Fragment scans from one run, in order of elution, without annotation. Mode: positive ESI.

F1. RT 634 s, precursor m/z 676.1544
strong (>30%): 117.095 175.136 361.222 380.249 389.253 409.267 424.273 447.294 482.316 505.339 511.335 563.376 621.417 672.785 673.120 673.459 673.708 673.957

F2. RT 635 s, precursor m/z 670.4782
strong (>30%): 117.094 175.136 361.222 366.232 380.247 389.252 395.253 409.268 419.259 424.274 438.290 447.295 453.293 453.799 467.311 482.314 505.339 511.339

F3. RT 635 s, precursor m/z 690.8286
strong (>30%): 687.123 687.461 687.796 688.463 688.715 688.965 689.216
medium (5-30%): 389.253 409.266 438.292 446.286 447.292 504.328 505.331 563.378 621.417 679.459 688.130

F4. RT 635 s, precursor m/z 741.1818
strong (>30%): 99.085 117.096 157.126 417.266 453.291 463.285 468.296 477.299 482.313 496.327 677.787 679.462 692.132 692.471 692.804 721.828 737.501 739.506

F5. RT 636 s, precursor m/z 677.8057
strong (>30%): 677.796
weak (<5%): 117.095 389.253 395.252 409.269 424.274 438.290 438.791 447.296 477.305 505.336 511.339 563.378 621.418 651.432 674.948 675.195 675.447

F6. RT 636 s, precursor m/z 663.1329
strong (>30%): 87.048 99.085 108.091 117.096 157.126 175.137 389.251 431.282 433.276 438.298 447.292 489.327 491.322 505.339 518.347 563.376 621.423 661.451

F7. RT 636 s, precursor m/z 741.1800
strong (>30%): 741.171
weak (<5%): 99.086 117.094 157.128 175.137 409.262 417.264 424.275 447.295 468.304 482.315 490.314 548.357 677.463 692.809 700.716 737.505 738.511

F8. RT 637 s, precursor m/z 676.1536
strong (>30%): 117.096 361.224 389.250 395.257 409.269 419.264 447.292 453.294 467.310 482.318 505.335 563.377 621.422 651.430 672.789 673.124 673.464 673.709

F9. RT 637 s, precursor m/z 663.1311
strong (>30%): 117.095 175.136 233.178 373.241 375.236 389.251 402.260 409.271 433.280 447.294 460.304 489.327 491.321 505.336 525.359 547.366 563.378 621.423

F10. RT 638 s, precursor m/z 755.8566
strong (>30%): 755.845
weak (<5%): 117.095 380.251 389.252 396.241 438.290 447.292 454.289 505.337 541.855 621.421 677.459 677.795 679.461 726.495 737.505 740.835 741.167

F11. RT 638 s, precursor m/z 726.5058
strong (>30%): 99.085 115.079 117.096 157.127 175.137 233.181 447.298 504.326 563.381 569.380 621.419 677.463 677.798 678.131 707.482 723.486 724.495 724.990

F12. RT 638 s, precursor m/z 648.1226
strong (>30%): 108.091 117.096 157.125 175.137 233.179 380.249 389.254 438.793 447.295 448.298 505.337 563.374 621.417 628.753 629.096 629.428 644.447 644.776

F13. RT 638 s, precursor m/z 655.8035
strong (>30%): 117.094 380.248 389.253 402.262 409.269 431.283 433.280 438.291 447.295 460.301 467.310 489.326 518.345 652.446 652.932 653.182 653.433 653.687

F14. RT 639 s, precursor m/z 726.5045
strong (>30%): 726.495
weak (<5%): 99.085 117.096 157.126 175.136 409.269 439.282 446.288 447.294 468.305 505.336 563.375 677.457 679.459 681.442 723.492 724.506 724.989

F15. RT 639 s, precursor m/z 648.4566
strong (>30%): 108.090 115.081 117.095 157.126 175.136 380.249 389.253 409.270 438.291 447.294 467.313 505.336 563.380 621.421 628.765 629.101 629.429 646.774

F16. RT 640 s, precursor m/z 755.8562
strong (>30%): 755.846
weak (<5%): 396.244 409.267 447.296 454.283 467.306 512.334 570.369 570.867 677.457 677.796 679.465 726.166 726.491 737.501 740.838 741.174 741.508

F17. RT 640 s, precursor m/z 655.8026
strong (>30%): 373.239 380.247 389.252 402.261 409.269 431.284 431.786 433.281 438.290 447.295 460.307 467.312 489.327 496.333 652.927 653.183 653.435 653.689

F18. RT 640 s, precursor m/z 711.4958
strong (>30%): 117.095 175.137 233.178 380.250 389.256 409.269 446.285 447.292 504.330 662.789 663.116 692.139 692.474 692.808 707.813 708.150 708.206 709.989

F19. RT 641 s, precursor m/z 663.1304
strong (>30%): 117.097 375.236 389.256 409.269 431.280 433.279 447.294 460.303 489.319 505.337 549.362 563.377 607.403 621.420

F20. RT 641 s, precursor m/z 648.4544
strong (>30%): 115.080 117.094 175.138 233.178 313.200 331.210 380.249 389.254 409.270 438.289 438.794 447.295 467.310 496.334 505.335 525.359 563.377 621.419

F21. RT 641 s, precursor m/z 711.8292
strong (>30%): 99.085 157.127 389.254 417.266 505.337 563.377 663.121 663.451 679.466 709.983 710.237
medium (5-30%): 115.079 117.094 388.247 405.250 424.277 446.287 621.419

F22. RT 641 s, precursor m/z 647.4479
strong (>30%): 117.095 175.137 313.200 331.210 371.243 380.251 389.252 409.268 438.290 447.296 467.314 496.334 505.337 525.352 563.379 621.418 644.104 644.443

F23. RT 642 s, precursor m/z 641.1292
strong (>30%): 117.095 175.136 351.226 371.246 380.248 389.254 409.269 409.773 438.289 438.791 447.294 467.312 467.813 496.333 496.834 505.337 525.354 621.417

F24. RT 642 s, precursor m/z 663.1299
strong (>30%): 375.236 389.249 409.270 431.282 433.278 438.287 447.294 460.303 467.311 489.320 491.320 505.336 549.359 563.375 621.414

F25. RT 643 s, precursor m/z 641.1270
strong (>30%): 117.095 175.136 313.199 351.227 380.248 389.252 409.270 409.772 438.289 438.789 447.294 467.310 467.813 496.329 505.337 525.353 563.372
medium (5-30%): 371.243

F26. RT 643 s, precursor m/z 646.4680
strong (>30%): 117.094 175.136 313.200 380.248 389.252 409.268 438.287 447.294 467.310 496.334 505.335 525.356 563.377 621.420 643.437 643.773 644.103
medium (5-30%): 331.211

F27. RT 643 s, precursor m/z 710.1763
strong (>30%): 446.286 447.294 475.303 505.336 679.459 706.473 706.808 707.144 707.476
medium (5-30%): 117.096 175.136 409.270 563.376 621.421 662.780 663.119 695.452 707.811

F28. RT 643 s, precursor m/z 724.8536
strong (>30%): 721.148 721.483 721.814
medium (5-30%): 117.094 381.240 389.252 410.258 438.286 447.293 467.312 497.316 505.333 526.342 621.419 679.454 721.741 722.157 722.482

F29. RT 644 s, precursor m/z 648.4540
strong (>30%): 117.094 175.136 380.248 389.251 409.269 438.288 447.293 467.308 467.810 496.331 496.831 505.336 525.350 563.376 621.416 645.423 645.676 645.929

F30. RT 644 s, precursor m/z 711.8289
strong (>30%): 117.095 175.135 388.246 409.268 438.290 446.284 447.291 467.308 475.310 496.331 504.326 505.333 563.378 621.415 679.461 695.452 709.983 710.232

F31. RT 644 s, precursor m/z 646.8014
strong (>30%): 117.095 313.202 331.210 380.249 380.749 389.252 409.269 438.288 447.293 467.310 496.332 505.335 525.352 563.377 621.417
medium (5-30%): 438.789 467.811 622.427

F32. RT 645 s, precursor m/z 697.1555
strong (>30%): 99.085 117.095 175.135 366.233 409.269 419.261 424.276 438.291 447.293 453.294 467.309 505.335 563.378 621.416 648.101 648.441 677.463 679.453

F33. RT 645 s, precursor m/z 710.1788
strong (>30%): 186.127 389.245 405.246 438.287 446.286 447.293 475.305 504.324 505.329 533.345 563.375 621.416 706.467 706.807 707.141 707.471 707.814
medium (5-30%): 117.095

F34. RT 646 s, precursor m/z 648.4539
strong (>30%): 648.444
weak (<5%): 117.096 175.136 380.249 389.253 409.269 438.290 447.295 467.312 496.334 505.336 563.378 621.420 645.428 645.680 645.930 646.182

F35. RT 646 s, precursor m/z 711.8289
strong (>30%): 711.819
weak (<5%): 389.255 409.268 417.266 438.293 446.290 447.294 467.310 475.307 504.327 505.338 533.349 563.378 621.422 679.459 709.988 710.238

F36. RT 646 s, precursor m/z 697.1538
strong (>30%): 117.096 175.136 389.256 395.253 409.270 419.265 424.278 438.286 447.294 453.297 467.311 482.317 511.331 540.357 563.380 621.423 648.445 679.459

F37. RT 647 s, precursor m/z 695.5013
strong (>30%): 117.095 380.251 389.256 409.270 424.274 447.298 453.296 467.312 482.318 505.339 563.377 593.388 648.446 651.434 679.466 692.139 692.472 692.805

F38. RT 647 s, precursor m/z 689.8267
strong (>30%): 117.096 175.136 351.227 361.226 380.248 389.254 419.265 424.275 438.293 447.292 453.297 453.800 482.320 482.819 496.333 511.336 648.109 688.226

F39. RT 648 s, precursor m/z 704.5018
strong (>30%): 117.095 388.248 446.287 447.295 475.311 648.111 648.446 648.779 682.135 682.467 682.805
medium (5-30%): 409.272 417.267 438.291 467.312 504.327 702.466 702.809

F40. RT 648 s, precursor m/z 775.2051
strong (>30%): 775.194
weak (<5%): 117.096 175.137 380.249 438.292 447.294 496.337 505.334 541.343 548.360 563.374 696.807 697.153 697.487 756.179 760.188 760.521 772.784

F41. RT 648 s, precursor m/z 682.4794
strong (>30%): 682.469
medium (5-30%): 679.459 680.471 680.719 680.970
weak (<5%): 117.095 132.107 175.137 389.251 447.294 505.336 563.379 662.789 663.120 663.451 663.801 678.952 679.203

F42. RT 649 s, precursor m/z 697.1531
strong (>30%): 117.095 175.136 389.253 395.254 409.266 419.262 424.275 438.291 447.294 453.295 467.310 482.316 505.335 511.333 563.379 593.388 621.418 679.458

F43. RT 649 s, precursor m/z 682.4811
strong (>30%): 117.096 447.292 662.779 663.117 678.948 679.197 679.452 680.464 680.714 680.966
medium (5-30%): 157.124 389.249 433.278 460.302 505.339 563.374 621.417 663.451

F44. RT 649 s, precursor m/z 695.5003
strong (>30%): 380.247 389.254 395.253 409.266 424.275 438.287 447.294 453.292 467.312 505.337 621.419 679.458 692.468 692.795 692.960 693.207 693.459 693.710

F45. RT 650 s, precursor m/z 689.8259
strong (>30%): 117.095 361.216 380.248 389.250 395.252 409.269 424.277 424.774 438.288 447.295 453.293 467.311 477.306 482.318 482.817 496.328 667.789 688.219

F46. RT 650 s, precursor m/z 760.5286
strong (>30%): 115.080 157.126 461.293 497.320 504.328 519.330 682.126 682.468 696.799 697.143 711.483 711.819 712.152 740.837 757.760 758.015 758.256 758.523

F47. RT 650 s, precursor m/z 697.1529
strong (>30%): 117.095 389.249 409.267 419.261 424.273 438.287 447.292 467.310 482.313 505.335 511.335 621.417 679.460

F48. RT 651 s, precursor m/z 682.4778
strong (>30%): 117.095 175.137 389.253 402.261 409.270 433.276 460.301 467.307 505.337 678.952 679.199 679.457 680.463 680.720 680.964
medium (5-30%): 431.275 447.294 563.375

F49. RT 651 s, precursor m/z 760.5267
strong (>30%): 117.096 175.135 431.277 447.290 453.293 490.310 519.332 548.352 577.881 679.446 682.801 697.140 711.813 745.501 757.764 758.013 758.261 758.506

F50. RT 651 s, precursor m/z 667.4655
strong (>30%): 648.108 648.440 648.777
medium (5-30%): 117.095 175.135 233.177 389.248 409.268 438.292 447.290 496.327 505.337 563.375 621.421 649.109 663.785 664.123 664.450

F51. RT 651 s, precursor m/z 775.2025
strong (>30%): 117.095 351.225 389.250 425.263 438.288 467.308 496.328 505.336 563.379 682.122 682.469 696.809 697.145 697.479 745.494 760.178 760.514 760.844

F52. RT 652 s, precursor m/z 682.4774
strong (>30%): 682.468
weak (<5%): 380.250 389.253 402.262 409.270 431.281 438.289 447.296 460.304 489.324 505.338 621.421 665.449 678.954 679.462 680.467 680.717 680.969

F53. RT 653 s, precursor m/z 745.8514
strong (>30%): 745.842
weak (<5%): 87.048 117.094 381.238 409.270 417.264 439.283 447.296 453.296 468.298 497.321 505.336 540.358 563.378 696.813 697.144 697.477 726.840

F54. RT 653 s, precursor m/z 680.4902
strong (>30%): 677.459 677.710 677.962 678.212 678.456
medium (5-30%): 389.256 402.263 409.269 431.281 438.293 447.295 467.313 489.325 621.421 665.446 678.138 678.708 678.955

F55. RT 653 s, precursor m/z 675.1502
strong (>30%): 117.095 373.242 375.237 380.249 389.255 402.263 409.272 431.284 433.282 438.291 447.296 460.303 467.311 489.321 505.338 518.344 525.353 547.366

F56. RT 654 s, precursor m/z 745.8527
strong (>30%): 745.843
weak (<5%): 117.095 366.232 409.272 410.260 438.288 439.275 447.296 467.314 468.304 497.319 505.338 526.344 555.364 621.419 679.469 682.129 737.508

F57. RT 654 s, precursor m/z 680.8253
strong (>30%): 677.461 677.710 677.961 678.211 678.459 678.699
medium (5-30%): 380.245 402.261 409.272 431.283 447.296 460.304 467.311 505.335 563.383 621.417 665.448 678.952

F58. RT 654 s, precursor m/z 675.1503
strong (>30%): 117.096 373.241 380.249 389.254 402.261 409.270 431.284 433.281 438.292 438.795 447.297 460.305 467.310 489.328 491.323 496.329 518.344 547.366

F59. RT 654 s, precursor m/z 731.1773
strong (>30%): 731.167
weak (<5%): 99.086 117.096 446.288 447.302 460.298 504.333 505.342 667.455 682.137 682.468 682.800 683.138 711.480 711.820 727.504 728.255 728.485

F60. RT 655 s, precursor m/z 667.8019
strong (>30%): 117.094 175.138 313.201 380.249 389.253 409.269 409.771 438.291 438.791 447.293 467.308 467.812 496.332 505.337 525.351 563.376 621.418 648.110

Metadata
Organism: Mus musculus
MS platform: impact
Time: day 17 post-infection
Treatment: Trypanosoma cruzi infection (CL+Luc)
Health: Chagas disease (infected)
Method: LC-MS C18 positive ESI, maXis Impact
Latitude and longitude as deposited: 32.84 N, 117.26 W
Extract: 50% methanol
Material: feces
Infection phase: post
